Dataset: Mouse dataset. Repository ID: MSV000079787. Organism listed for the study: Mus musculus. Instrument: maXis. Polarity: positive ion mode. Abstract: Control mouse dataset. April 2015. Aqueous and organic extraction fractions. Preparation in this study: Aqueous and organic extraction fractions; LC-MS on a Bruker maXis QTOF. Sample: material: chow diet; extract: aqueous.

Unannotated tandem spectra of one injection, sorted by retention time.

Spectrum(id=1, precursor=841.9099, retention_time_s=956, msms={157.1038: 13, 158.9643: 16, 286.8534: 12, 394.2554: 12, 409.2682: 17, 525.3613: 14, 732.5137: 13, 743.7521: 15, 754.2533: 12, 757.5140: 12, 800.9943: 13, 801.4224: 12, 802.0352: 14, 803.0120: 13, 808.5201: 16, 822.2324: 41, 822.5571: 34, 822.8806: 32, 836.9072: 12, 837.2050: 14, 838.0753: 15, 841.9080: 100})

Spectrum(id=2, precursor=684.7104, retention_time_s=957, msms={273.1811: 7, 304.9787: 6, 365.1111: 6, 369.9091: 6, 402.7529: 6, 424.7736: 6, 426.2762: 7, 472.2801: 6, 488.9728: 6, 525.3378: 6, 555.3688: 7, 562.8701: 6, 579.3928: 6, 648.2182: 6, 661.1984: 8, 669.0875: 7, 670.2050: 12, 674.9742: 7, 680.9490: 8, 681.5723: 8, 681.9548: 6, 684.7113: 100})

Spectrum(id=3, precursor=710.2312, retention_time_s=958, msms={212.0468: 10, 423.7733: 10, 431.2716: 10, 663.4572: 10, 672.1127: 10, 673.6945: 18, 692.9357: 10, 693.4388: 10, 693.7427: 10, 694.8755: 11, 695.7137: 29, 695.8779: 11, 695.9610: 15, 696.2031: 11, 696.2979: 11, 706.4702: 18, 706.7248: 29, 706.9802: 35, 707.2279: 34, 707.4006: 10, 707.4744: 19, 710.2236: 100})

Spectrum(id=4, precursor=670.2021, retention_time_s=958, msms={313.2010: 22, 337.2110: 22, 344.2276: 22, 395.7421: 23, 400.2525: 22, 425.9434: 24, 445.7696: 25, 454.9510: 21, 479.2956: 21, 482.3370: 21, 489.3073: 21, 504.3362: 21, 509.3364: 25, 512.6791: 21, 535.9969: 26, 554.8826: 23, 560.3704: 23, 612.4310: 21, 619.7370: 22, 661.5362: 28, 668.1406: 24, 670.1999: 100})

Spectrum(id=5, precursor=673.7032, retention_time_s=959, msms={115.0785: 11, 267.1671: 12, 323.0226: 10, 344.2275: 10, 355.0340: 11, 409.2532: 10, 432.0730: 9, 465.7502: 13, 496.3365: 12, 512.6839: 10, 524.3433: 9, 623.4235: 10, 640.0203: 10, 656.4381: 11, 658.9587: 9, 659.2054: 12, 659.4241: 9, 670.2032: 17, 670.4530: 23, 670.7029: 18, 671.2170: 11, 673.7070: 100})

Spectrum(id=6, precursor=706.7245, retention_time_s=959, msms={199.1300: 10, 244.0689: 10, 416.9264: 10, 458.2897: 10, 494.5025: 10, 531.3441: 11, 554.3561: 14, 554.8670: 10, 603.4020: 10, 606.4319: 10, 607.4125: 11, 687.4457: 10, 691.6370: 10, 693.1920: 10, 698.9156: 10, 703.4926: 11, 704.8684: 15, 706.7247: 100})

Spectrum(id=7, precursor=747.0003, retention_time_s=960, msms={496.3462: 22, 692.3123: 21, 706.5073: 21, 706.9750: 25, 707.2300: 38, 710.2841: 21, 718.0012: 22, 731.5889: 25, 731.9819: 63, 732.2421: 33, 732.4894: 46, 732.7497: 20, 733.0091: 30, 743.2343: 34, 743.5105: 35, 743.7448: 67, 744.0239: 22, 744.0866: 20, 744.2575: 21, 744.5017: 22, 745.2062: 22, 747.0027: 100})

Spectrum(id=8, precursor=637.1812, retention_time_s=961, msms={157.1037: 29, 203.0587: 36, 216.9262: 27, 226.9551: 28, 283.2666: 33, 362.9416: 33, 365.1083: 100, 372.9162: 33, 415.8913: 27, 431.2795: 38, 547.3735: 28, 576.3983: 28, 578.9622: 27, 583.8954: 28, 591.3830: 30, 604.9436: 37, 612.9142: 30, 616.1754: 27, 619.0391: 34, 622.4038: 32, 633.6777: 59, 634.6400: 29})

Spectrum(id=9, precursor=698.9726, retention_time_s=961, msms={226.9619: 21, 417.7807: 16, 431.2836: 16, 479.3175: 16, 498.3342: 15, 533.3513: 25, 601.9028: 17, 677.5574: 17, 681.1833: 16, 684.7173: 23, 684.9652: 27, 685.4808: 24, 685.7151: 29, 695.4639: 26, 695.7120: 68, 695.8895: 16, 695.9673: 94, 696.2136: 85, 696.2961: 16, 696.4756: 34, 696.7189: 16, 698.9731: 100})

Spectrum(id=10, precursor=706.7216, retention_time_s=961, msms={194.1181: 20, 271.1442: 20, 300.1187: 21, 306.1966: 22, 344.2131: 27, 352.7094: 23, 357.8863: 21, 371.2501: 22, 395.2538: 22, 461.2833: 20, 467.2808: 20, 474.3068: 22, 496.8229: 20, 576.8762: 21, 633.0717: 26, 642.4209: 22, 669.9481: 22, 673.9565: 26, 688.7150: 20, 689.2426: 20, 703.4644: 23, 706.7234: 100})

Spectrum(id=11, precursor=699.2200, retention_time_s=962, msms={226.9499: 13, 409.2577: 11, 460.7990: 9, 518.3325: 11, 606.9377: 9, 609.1509: 8, 684.0437: 8, 684.4568: 8, 684.7029: 20, 684.9666: 21, 685.2168: 14, 685.3244: 10, 690.9471: 9, 695.1540: 9, 695.7216: 23, 695.9786: 69, 696.2222: 36, 696.4659: 14, 696.7207: 25, 696.9431: 9, 697.6490: 9, 699.2194: 100})

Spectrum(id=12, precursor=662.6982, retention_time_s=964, msms={117.9595: 22, 284.1496: 21, 409.2702: 18, 438.2887: 19, 547.8813: 17, 575.8777: 21, 578.9528: 21, 583.4037: 18, 604.4055: 20, 648.0923: 18, 648.9488: 17, 658.6531: 20, 658.9508: 26, 659.1817: 35, 659.4686: 19, 659.6899: 57, 659.8876: 20, 659.9287: 22, 660.2477: 17, 660.4427: 19, 661.1276: 19, 662.6993: 100})
